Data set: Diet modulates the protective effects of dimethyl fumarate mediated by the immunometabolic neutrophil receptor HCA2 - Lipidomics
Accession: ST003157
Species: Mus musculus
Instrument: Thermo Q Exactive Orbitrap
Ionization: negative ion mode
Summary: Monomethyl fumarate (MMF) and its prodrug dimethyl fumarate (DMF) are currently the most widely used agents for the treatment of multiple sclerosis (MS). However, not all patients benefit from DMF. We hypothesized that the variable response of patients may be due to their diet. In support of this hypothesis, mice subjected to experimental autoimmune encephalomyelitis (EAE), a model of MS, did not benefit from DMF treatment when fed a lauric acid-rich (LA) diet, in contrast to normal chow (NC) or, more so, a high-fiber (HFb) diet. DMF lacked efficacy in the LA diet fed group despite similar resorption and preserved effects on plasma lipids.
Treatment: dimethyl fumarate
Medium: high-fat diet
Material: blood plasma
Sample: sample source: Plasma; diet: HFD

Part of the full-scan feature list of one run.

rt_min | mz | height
16.79 | 1010.8279 | 1.1e5
16.79 | 1175.6693 | 1.1e5
16.79 | 1359.5726 | 1.1e5
16.79 | 1291.5868 | 1.1e5
16.79 | 2005.2882 | 1.1e5
16.79 | 1155.6138 | 1.0e5
16.79 | 867.6582 | 1.0e5
16.79 | 2287.2633 | 1.0e5
16.79 | 1956.2890 | 9.9e4
16.79 | 1413.5483 | 9.6e4
16.79 | 2096.3120 | 9.5e4
16.79 | 2028.3178 | 9.5e4
16.79 | 1287.5256 | 8.5e4
16.79 | 1213.7673 | 8.2e4
16.79 | 1022.7595 | 8.0e4
16.79 | 1107.8695 | 7.9e4
16.79 | 1299.5519 | 7.6e4
16.79 | 2164.2965 | 7.6e4
16.79 | 1481.5323 | 7.6e4
16.79 | 1825.3643 | 6.4e4
16.79 | 1140.5996 | 6.0e4
16.79 | 1057.7488 | 5.3e4
16.79 | 700.4771 | 5.2e4
16.79 | 943.6553 | 5.2e4
16.79 | 700.4416 | 4.8e4
16.79 | 1241.5195 | 4.3e4
16.83 | 1335.6026 | 5.0e5
16.83 | 872.6793 | 3.9e5
16.83 | 1213.6458 | 2.6e5
16.83 | 1145.6588 | 2.5e5
16.83 | 1053.6262 | 2.5e5
16.83 | 888.6705 | 2.1e5
16.83 | 1349.6199 | 1.9e5
16.83 | 1189.6006 | 1.8e5
16.83 | 1257.5882 | 1.4e5
16.83 | 1107.6819 | 1.0e5
16.83 | 1325.5741 | 9.8e4
16.83 | 2074.2727 | 8.3e4
16.83 | 1243.6523 | 7.1e4
16.83 | 742.4893 | 6.5e4
